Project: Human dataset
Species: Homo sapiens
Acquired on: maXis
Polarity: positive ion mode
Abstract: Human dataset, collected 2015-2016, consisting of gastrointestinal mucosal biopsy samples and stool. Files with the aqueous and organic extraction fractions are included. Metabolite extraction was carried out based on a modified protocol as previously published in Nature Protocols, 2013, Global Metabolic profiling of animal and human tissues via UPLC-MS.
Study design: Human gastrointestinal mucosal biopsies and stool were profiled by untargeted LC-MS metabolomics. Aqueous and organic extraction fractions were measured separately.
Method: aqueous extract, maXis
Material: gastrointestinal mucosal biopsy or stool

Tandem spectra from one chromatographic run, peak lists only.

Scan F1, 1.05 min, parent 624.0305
productMz <- c(331.957, 393.971, 413.976, 415.971, 455.984, 475.992, 477.989, 540.007, 541.008, 558.016, 622.030, 624.033)
y <- c(2, 5, 3, 3, 4, 4, 6, 14, 3, 5, 100, 3)

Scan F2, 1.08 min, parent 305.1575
productMz <- c(109.103, 119.089, 121.095, 130.073, 131.988, 135.078, 136.065, 137.042, 149.137, 150.971, 177.035, 179.046, 180.917, 185.136, 194.141, 196.015, 197.991, 198.990, 206.862, 215.046, 216.872, 217.094, 224.880, 231.093, 233.061, 245.064, 272.881, 305.157)
y <- c(6, 7, 8, 7, 6, 7, 7, 8, 7, 9, 7, 11, 7, 7, 7, 6, 7, 7, 8, 8, 7, 7, 7, 8, 14, 13, 7, 100)

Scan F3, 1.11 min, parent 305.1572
productMz <- c(110.071, 116.017, 131.998, 136.064, 139.038, 142.028, 144.014, 144.097, 149.001, 159.020, 162.020, 170.031, 170.913, 177.027, 178.075, 179.051, 179.988, 186.022, 199.066, 223.051, 233.060, 235.260, 239.908, 246.945, 275.152, 289.059, 303.227, 305.157)
y <- c(6, 6, 14, 9, 8, 10, 6, 8, 7, 7, 18, 7, 8, 6, 14, 8, 6, 11, 6, 9, 11, 6, 6, 8, 7, 6, 8, 100)

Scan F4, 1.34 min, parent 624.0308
productMz <- c(331.952, 393.971, 413.975, 415.972, 455.987, 475.994, 477.989, 540.005, 541.007, 558.016, 622.030, 624.033)
y <- c(2, 4, 2, 2, 3, 4, 8, 17, 2, 6, 100, 3)

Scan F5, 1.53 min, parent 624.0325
productMz <- c(331.954, 351.959, 393.969, 413.976, 415.975, 455.985, 475.994, 477.987, 540.006, 558.014, 622.029, 624.031)
y <- c(3, 2, 5, 3, 3, 4, 4, 8, 18, 6, 100, 3)

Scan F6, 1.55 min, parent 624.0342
productMz <- c(331.953, 393.972, 413.976, 415.973, 455.987, 475.992, 477.987, 540.005, 558.017, 622.029, 624.032)
y <- c(2, 4, 3, 3, 3, 3, 7, 14, 6, 100, 3)

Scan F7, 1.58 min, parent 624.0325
productMz <- c(331.953, 393.970, 413.977, 415.972, 455.985, 475.994, 477.988, 540.007, 541.009, 558.015, 622.029, 624.032)
y <- c(2, 5, 3, 2, 3, 4, 7, 16, 2, 7, 100, 2)

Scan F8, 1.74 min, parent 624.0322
productMz <- c(331.955, 351.958, 393.969, 413.976, 415.970, 455.987, 475.992, 477.989, 540.005, 541.009, 558.018, 622.029, 624.033)
y <- c(2, 3, 3, 2, 2, 3, 3, 6, 14, 2, 5, 100, 3)

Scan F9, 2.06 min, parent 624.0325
productMz <- c(331.953, 393.970, 413.973, 415.969, 455.987, 475.991, 477.989, 540.006, 541.008, 558.016, 622.029, 624.031)
y <- c(3, 3, 3, 3, 4, 4, 7, 17, 2, 5, 100, 3)

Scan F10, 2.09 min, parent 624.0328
productMz <- c(331.953, 393.970, 413.975, 415.970, 455.987, 475.991, 477.988, 540.005, 558.016, 622.028, 624.030)
y <- c(2, 4, 3, 3, 4, 4, 6, 17, 6, 100, 3)

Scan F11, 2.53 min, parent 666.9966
productMz <- c(136.069, 152.057, 197.116, 225.964, 226.077, 304.172, 308.936, 320.898, 331.217, 332.944, 351.941, 354.942, 361.197, 369.029, 381.102, 386.201, 477.987, 499.068, 519.259, 540.015, 541.018, 558.020, 589.666, 606.343, 622.026, 622.137, 623.039, 648.980)
y <- c(6, 5, 5, 5, 6, 5, 6, 5, 5, 5, 4, 5, 5, 5, 4, 5, 5, 5, 5, 14, 6, 9, 5, 5, 100, 7, 20, 5)

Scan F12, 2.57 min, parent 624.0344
productMz <- c(331.954, 393.969, 413.976, 415.973, 455.988, 475.993, 477.990, 540.005, 541.010, 558.019, 622.029, 624.034)
y <- c(2, 4, 2, 2, 3, 4, 7, 13, 2, 5, 100, 4)

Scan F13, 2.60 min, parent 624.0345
productMz <- c(331.954, 393.970, 413.978, 415.971, 455.986, 475.993, 477.989, 540.005, 558.016, 622.028, 624.033)
y <- c(2, 4, 2, 2, 3, 4, 5, 13, 5, 100, 3)

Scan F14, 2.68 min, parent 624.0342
productMz <- c(393.970, 413.975, 455.987, 475.993, 477.989, 540.005, 558.018, 622.029, 624.029)
y <- c(4, 2, 4, 4, 5, 15, 5, 100, 3)

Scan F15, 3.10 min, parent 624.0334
productMz <- c(289.943, 331.953, 393.970, 413.975, 415.972, 455.987, 475.992, 477.986, 540.006, 558.013, 622.029, 624.031)
y <- c(2, 3, 4, 3, 2, 4, 4, 7, 17, 7, 100, 3)

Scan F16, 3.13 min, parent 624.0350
productMz <- c(331.953, 393.970, 413.977, 415.970, 455.986, 475.992, 477.990, 540.004, 541.010, 558.019, 622.029, 624.030)
y <- c(2, 4, 3, 2, 4, 4, 6, 14, 3, 4, 100, 2)

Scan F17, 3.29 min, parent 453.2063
productMz <- c(112.086, 136.063, 141.099, 155.082, 187.067, 187.116, 213.122, 216.038, 222.146, 227.122, 231.054, 231.994, 236.980, 254.854, 258.145, 258.925, 267.750, 270.120, 300.126, 314.066, 324.246, 326.135, 341.237, 352.930, 360.253, 386.216, 386.904, 453.212)
y <- c(9, 10, 9, 9, 9, 11, 10, 10, 12, 11, 10, 9, 10, 9, 9, 10, 11, 12, 9, 9, 9, 10, 13, 10, 9, 12, 9, 100)

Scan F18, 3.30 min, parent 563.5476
productMz <- c(116.067, 127.087, 129.100, 155.079, 167.084, 169.097, 173.078, 198.130, 199.110, 201.071, 201.124, 224.139, 226.123, 227.104, 252.138, 254.145, 257.161, 268.126, 277.097, 323.169, 326.180, 339.201, 367.177, 372.381, 409.194, 453.195, 486.233, 544.304)
y <- c(28, 32, 100, 33, 33, 26, 26, 22, 38, 27, 30, 28, 22, 41, 27, 22, 25, 33, 24, 25, 23, 27, 34, 26, 23, 44, 24, 23)

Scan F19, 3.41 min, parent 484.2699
productMz <- c(110.073, 119.047, 120.078, 129.100, 130.104, 134.054, 136.080, 156.034, 166.008, 172.116, 194.105, 214.141, 226.831, 227.108, 250.950, 270.970, 274.055, 297.189, 313.214, 327.195, 342.233, 353.121, 375.221, 405.167, 433.836, 476.254, 481.261, 482.267)
y <- c(8, 10, 11, 10, 9, 8, 10, 10, 8, 11, 9, 8, 8, 15, 8, 9, 10, 9, 8, 10, 20, 9, 11, 10, 10, 9, 100, 40)

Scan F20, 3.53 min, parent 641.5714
productMz <- c(101.075, 129.102, 130.105, 155.088, 169.137, 184.075, 198.125, 199.112, 213.116, 216.136, 226.119, 227.106, 230.154, 256.165, 269.128, 280.166, 297.191, 315.201, 370.170, 370.179, 381.174, 437.213, 480.269, 498.269, 499.260, 513.176, 593.344, 611.348)
y <- c(27, 100, 25, 27, 32, 25, 45, 51, 28, 70, 53, 52, 24, 44, 28, 24, 61, 66, 29, 35, 42, 28, 25, 26, 30, 27, 78, 36)

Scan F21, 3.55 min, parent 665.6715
productMz <- c(129.105, 142.015, 158.021, 173.082, 173.120, 185.125, 227.110, 233.146, 238.163, 240.139, 299.703, 320.189, 353.206, 361.189, 376.960, 377.001, 378.996, 407.667, 410.904, 478.003, 479.254, 492.768, 502.528, 555.321, 558.026, 601.331, 622.033, 623.037)
y <- c(13, 13, 14, 14, 14, 13, 22, 16, 14, 23, 16, 16, 13, 16, 16, 14, 16, 14, 17, 19, 13, 15, 14, 14, 17, 18, 100, 23)

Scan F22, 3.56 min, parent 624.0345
productMz <- c(331.955, 351.960, 393.969, 413.976, 415.974, 455.986, 475.992, 477.989, 540.006, 541.008, 558.016, 622.029, 624.031)
y <- c(2, 2, 4, 2, 3, 3, 4, 7, 16, 3, 5, 100, 3)

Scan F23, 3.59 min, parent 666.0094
productMz <- c(126.055, 129.106, 140.017, 156.005, 169.140, 173.077, 185.081, 189.087, 195.106, 201.084, 201.116, 227.100, 230.156, 245.079, 285.152, 323.964, 342.125, 358.953, 378.194, 427.171, 466.252, 486.217, 512.259, 540.013, 601.317, 622.032, 624.952, 659.337)
y <- c(23, 21, 21, 26, 31, 16, 21, 16, 22, 22, 16, 18, 29, 20, 19, 17, 17, 16, 18, 21, 17, 16, 24, 26, 24, 100, 22, 18)

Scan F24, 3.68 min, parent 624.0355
productMz <- c(129.103, 393.969, 413.973, 415.972, 455.987, 475.992, 477.990, 540.006, 558.018, 622.029, 624.035)
y <- c(2, 4, 3, 2, 3, 4, 6, 16, 6, 100, 3)

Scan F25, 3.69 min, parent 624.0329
productMz <- c(331.954, 393.970, 413.976, 415.973, 455.988, 475.992, 477.990, 540.005, 558.016, 622.029, 624.036)
y <- c(3, 5, 3, 3, 4, 3, 8, 15, 6, 100, 4)

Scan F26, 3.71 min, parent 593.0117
productMz <- c(116.071, 129.102, 149.008, 162.080, 199.111, 213.952, 215.084, 222.049, 228.111, 307.000, 307.067, 308.005, 308.997, 310.998, 314.986, 330.161, 331.213, 337.669, 349.009, 384.839, 393.268, 406.196, 417.710, 439.485, 467.242, 519.323, 526.290, 573.292)
y <- c(13, 26, 13, 13, 24, 13, 12, 12, 11, 100, 12, 20, 42, 21, 13, 12, 16, 12, 12, 12, 13, 15, 13, 12, 12, 16, 14, 11)

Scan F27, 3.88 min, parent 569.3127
productMz <- c(120.082, 129.103, 136.078, 155.081, 180.997, 181.075, 199.107, 214.123, 217.147, 219.002, 226.122, 227.097, 256.172, 269.154, 283.035, 284.139, 302.168, 327.203, 335.044, 342.813, 349.317, 361.915, 364.218, 439.202, 483.297, 499.347, 553.809, 569.310)
y <- c(18, 22, 17, 22, 13, 12, 28, 11, 12, 12, 18, 22, 11, 14, 11, 13, 14, 16, 12, 11, 12, 12, 11, 12, 12, 14, 12, 100)

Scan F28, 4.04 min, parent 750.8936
productMz <- c(129.101, 136.077, 155.080, 169.136, 173.127, 187.113, 193.106, 197.132, 199.104, 226.122, 230.147, 237.120, 250.116, 287.146, 318.142, 323.168, 324.159, 354.206, 378.200, 378.703, 427.178, 429.722, 474.278, 492.284, 493.283, 589.328, 628.362, 658.330)
y <- c(100, 44, 55, 41, 26, 28, 25, 30, 32, 37, 55, 27, 30, 25, 25, 25, 32, 25, 38, 37, 27, 27, 27, 56, 24, 30, 30, 29)

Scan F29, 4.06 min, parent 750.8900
productMz <- c(116.067, 127.090, 129.102, 136.077, 167.082, 169.130, 173.130, 197.126, 199.106, 227.104, 230.151, 250.115, 265.116, 268.130, 323.172, 324.162, 329.212, 369.182, 378.201, 379.204, 393.213, 466.230, 492.279, 547.292, 601.325, 602.316, 646.353, 658.332)
y <- c(27, 20, 75, 31, 21, 29, 21, 28, 22, 31, 73, 51, 21, 25, 32, 24, 19, 23, 57, 26, 29, 27, 100, 22, 28, 23, 30, 26)

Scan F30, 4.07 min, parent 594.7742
productMz <- c(116.071, 129.102, 136.077, 137.084, 138.078, 166.082, 178.083, 195.117, 199.075, 205.098, 222.125, 223.108, 233.098, 240.133, 241.124, 254.153, 267.138, 268.125, 269.113, 272.159, 279.134, 352.149, 362.133, 380.144, 394.141, 465.122, 494.236, 523.195)
y <- c(19, 43, 100, 30, 19, 34, 17, 17, 22, 16, 19, 58, 21, 19, 26, 26, 16, 23, 17, 16, 18, 18, 17, 19, 17, 17, 15, 21)

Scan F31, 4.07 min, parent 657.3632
productMz <- c(110.069, 112.051, 119.049, 120.089, 121.082, 129.103, 165.980, 197.129, 213.129, 245.146, 274.176, 289.681, 309.199, 313.228, 327.181, 388.047, 403.224, 474.899, 486.242, 497.248, 508.570, 524.798, 590.351, 603.556, 611.399, 630.354, 631.842, 657.361)
y <- c(8, 8, 8, 8, 8, 13, 10, 8, 8, 8, 9, 8, 9, 8, 8, 8, 8, 9, 8, 8, 10, 10, 8, 9, 9, 9, 9, 100)

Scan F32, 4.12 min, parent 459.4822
productMz <- c(110.071, 119.050, 120.056, 120.083, 121.088, 130.085, 136.075, 137.081, 166.069, 166.089, 181.109, 195.085, 218.136, 233.165, 235.119, 238.116, 245.080, 247.114, 253.095, 254.095, 285.918, 289.090, 331.211, 355.170, 364.124, 373.199, 382.130, 429.764)
y <- c(100, 26, 16, 23, 15, 26, 51, 23, 26, 24, 21, 23, 16, 18, 20, 19, 15, 23, 80, 21, 15, 17, 16, 21, 50, 17, 33, 16)

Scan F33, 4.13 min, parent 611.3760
productMz <- c(110.070, 116.071, 183.111, 183.150, 201.130, 211.145, 215.142, 217.141, 235.123, 237.123, 237.908, 282.146, 284.160, 310.211, 311.224, 321.083, 335.405, 379.236, 380.233, 397.245, 398.239, 404.159, 425.283, 449.080, 478.312, 518.594, 545.315, 558.009)
y <- c(18, 14, 15, 68, 23, 100, 23, 17, 16, 22, 15, 15, 32, 57, 38, 15, 15, 18, 22, 21, 15, 15, 18, 14, 14, 15, 15, 19)

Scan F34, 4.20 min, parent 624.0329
productMz <- c(331.954, 393.971, 413.973, 415.972, 455.989, 475.993, 477.991, 540.005, 558.013, 622.029, 624.033)
y <- c(3, 5, 2, 3, 4, 3, 6, 15, 5, 100, 3)

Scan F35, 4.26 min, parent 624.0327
productMz <- c(331.953, 393.971, 413.977, 415.973, 455.984, 475.991, 477.988, 540.006, 558.015, 622.029, 624.035)
y <- c(2, 4, 3, 2, 3, 4, 6, 16, 5, 100, 4)

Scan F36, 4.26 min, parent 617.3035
productMz <- c(110.072, 120.078, 129.101, 130.084, 136.074, 217.132, 229.106, 229.928, 235.115, 237.122, 238.124, 265.120, 270.130, 287.953, 291.940, 354.955, 382.174, 393.968, 413.986, 415.965, 454.852, 475.988, 477.988, 493.999, 540.008, 558.020, 593.359, 602.307)
y <- c(44, 26, 48, 27, 26, 23, 21, 22, 67, 100, 32, 22, 25, 22, 33, 24, 29, 26, 29, 35, 26, 28, 64, 32, 82, 50, 25, 25)

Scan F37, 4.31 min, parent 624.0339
productMz <- c(331.954, 351.959, 393.971, 413.981, 415.973, 455.987, 475.995, 477.989, 540.005, 541.005, 558.017, 622.030, 624.033)
y <- c(3, 2, 4, 3, 4, 3, 4, 6, 15, 2, 6, 100, 3)

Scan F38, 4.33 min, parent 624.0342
productMz <- c(331.953, 393.972, 413.978, 415.974, 455.989, 475.992, 477.991, 540.005, 541.006, 558.018, 622.030, 624.036)
y <- c(3, 4, 3, 2, 3, 4, 6, 16, 3, 7, 100, 3)

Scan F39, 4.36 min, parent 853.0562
productMz <- c(104.053, 168.082, 201.071, 235.059, 252.137, 256.131, 258.091, 283.136, 292.077, 305.102, 306.098, 339.170, 357.182, 363.117, 402.247, 408.111, 409.111, 431.138, 450.199, 465.128, 466.131, 467.117, 485.229, 536.158, 537.172, 588.307, 768.877, 769.388)
y <- c(53, 18, 20, 38, 21, 23, 32, 21, 51, 72, 20, 22, 26, 19, 30, 35, 17, 39, 18, 100, 27, 19, 18, 20, 19, 19, 23, 23)

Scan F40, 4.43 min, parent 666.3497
productMz <- c(115.090, 129.106, 133.094, 167.086, 188.069, 189.073, 202.115, 205.097, 213.089, 237.128, 276.948, 312.043, 322.027, 345.183, 376.701, 413.160, 450.197, 455.997, 489.768, 496.274, 500.245, 511.304, 521.290, 622.027, 623.023, 623.041, 623.055, 627.358)
y <- c(10, 13, 10, 16, 26, 9, 9, 19, 12, 10, 12, 10, 9, 9, 9, 10, 9, 10, 9, 9, 10, 12, 9, 100, 11, 23, 18, 11)

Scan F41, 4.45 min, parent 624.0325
productMz <- c(331.952, 393.971, 413.977, 455.987, 475.993, 477.988, 540.006, 541.003, 558.013, 622.029, 624.037)
y <- c(2, 4, 3, 3, 3, 6, 15, 2, 5, 100, 3)

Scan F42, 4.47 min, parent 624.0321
productMz <- c(331.954, 393.972, 413.977, 415.973, 455.985, 475.993, 477.989, 540.004, 558.016, 622.029, 624.035)
y <- c(2, 3, 3, 3, 3, 4, 6, 15, 6, 100, 3)

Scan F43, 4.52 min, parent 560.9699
productMz <- c(110.070, 110.094, 118.065, 131.084, 132.082, 146.057, 159.091, 166.061, 176.114, 183.110, 188.071, 189.073, 199.106, 205.100, 209.142, 220.109, 223.152, 226.158, 237.133, 251.148, 272.147, 328.139, 332.207, 350.218, 356.155, 371.224, 451.259, 511.269)
y <- c(15, 9, 8, 8, 14, 26, 11, 21, 9, 11, 100, 7, 7, 16, 10, 14, 8, 12, 27, 9, 8, 7, 7, 17, 7, 8, 10, 9)

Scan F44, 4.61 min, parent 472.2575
productMz <- c(129.101, 141.986, 159.085, 171.043, 188.104, 209.098, 214.962, 235.123, 251.076, 257.151, 264.111, 265.165, 287.145, 303.075, 309.189, 320.870, 331.206, 333.224, 337.286, 370.895, 395.965, 412.195, 427.739, 443.893, 449.999, 469.255, 469.746, 472.257)
y <- c(14, 12, 11, 13, 15, 12, 16, 12, 15, 13, 12, 14, 13, 14, 12, 14, 12, 11, 14, 15, 12, 14, 14, 14, 13, 25, 23, 100)

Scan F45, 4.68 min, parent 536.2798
productMz <- c(104.053, 120.082, 129.102, 130.067, 155.083, 168.115, 171.111, 175.106, 181.101, 182.095, 199.102, 206.100, 230.153, 233.166, 248.161, 251.122, 252.123, 279.116, 286.934, 291.107, 311.166, 329.161, 331.205, 349.211, 366.167, 428.260, 446.263, 447.268)
y <- c(20, 38, 16, 16, 14, 15, 18, 17, 20, 14, 16, 34, 15, 19, 24, 100, 17, 18, 14, 14, 19, 23, 15, 13, 13, 25, 54, 16)

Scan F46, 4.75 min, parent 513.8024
productMz <- c(110.027, 133.084, 142.038, 144.074, 168.110, 177.111, 183.151, 186.057, 188.100, 217.092, 222.140, 225.071, 240.115, 240.167, 249.111, 251.081, 260.088, 277.091, 300.141, 320.200, 320.901, 339.228, 364.153, 398.290, 429.224, 446.526, 493.250, 497.213)
y <- c(23, 100, 25, 41, 26, 68, 21, 24, 41, 22, 24, 25, 26, 22, 24, 21, 22, 33, 25, 22, 23, 26, 24, 24, 24, 28, 22, 26)

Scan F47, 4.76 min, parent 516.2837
productMz <- c(98.990, 101.072, 129.101, 133.084, 144.079, 166.093, 168.858, 177.107, 187.115, 235.125, 237.828, 258.085, 266.902, 270.074, 321.115, 325.174, 335.004, 340.054, 341.188, 355.185, 359.234, 382.981, 387.875, 404.215, 513.275, 513.756, 513.786, 516.280)
y <- c(14, 17, 28, 23, 14, 30, 14, 24, 16, 14, 16, 14, 17, 17, 14, 14, 15, 15, 15, 17, 18, 14, 14, 14, 28, 16, 24, 100)

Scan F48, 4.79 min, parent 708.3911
productMz <- c(115.094, 120.081, 121.044, 121.087, 129.101, 155.084, 191.082, 198.123, 209.089, 213.040, 213.164, 215.143, 216.138, 226.161, 233.166, 234.166, 240.148, 261.161, 262.165, 288.114, 317.172, 371.181, 428.232, 498.246, 498.277, 501.295, 622.022, 705.989)
y <- c(18, 86, 17, 34, 66, 19, 18, 21, 20, 17, 17, 19, 29, 19, 100, 25, 19, 63, 22, 17, 21, 22, 23, 25, 20, 19, 29, 20)

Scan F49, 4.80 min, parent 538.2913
productMz <- c(89.062, 120.086, 122.067, 128.883, 133.087, 144.080, 166.085, 167.094, 168.154, 175.101, 177.113, 196.079, 207.065, 243.128, 249.127, 265.162, 272.166, 321.127, 324.170, 344.132, 391.196, 440.724, 503.259, 515.172, 528.290, 535.282, 535.791, 538.296)
y <- c(4, 5, 4, 4, 10, 8, 8, 4, 4, 7, 10, 4, 5, 4, 4, 6, 4, 4, 5, 4, 5, 4, 5, 5, 4, 9, 11, 100)

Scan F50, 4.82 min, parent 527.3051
productMz <- c(102.068, 111.070, 116.067, 133.087, 136.065, 143.118, 144.073, 146.089, 147.110, 155.067, 164.124, 166.090, 177.114, 188.104, 200.122, 238.166, 265.171, 287.144, 299.968, 305.130, 337.194, 397.204, 398.243, 400.953, 405.015, 435.282, 437.238, 517.159)
y <- c(19, 17, 15, 100, 27, 21, 68, 18, 19, 18, 16, 27, 59, 49, 18, 17, 15, 17, 16, 20, 21, 22, 18, 17, 15, 16, 17, 16)

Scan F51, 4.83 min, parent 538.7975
productMz <- c(102.064, 136.066, 144.081, 152.052, 166.088, 168.082, 175.109, 177.115, 182.125, 214.094, 221.141, 226.107, 230.139, 238.058, 273.926, 329.154, 330.190, 330.981, 392.185, 428.841, 432.231, 452.029, 483.143, 500.120, 507.283, 514.266, 536.301, 538.793)
y <- c(17, 14, 13, 13, 13, 12, 14, 19, 13, 15, 13, 12, 14, 13, 13, 14, 17, 15, 13, 13, 14, 14, 13, 13, 13, 23, 22, 100)
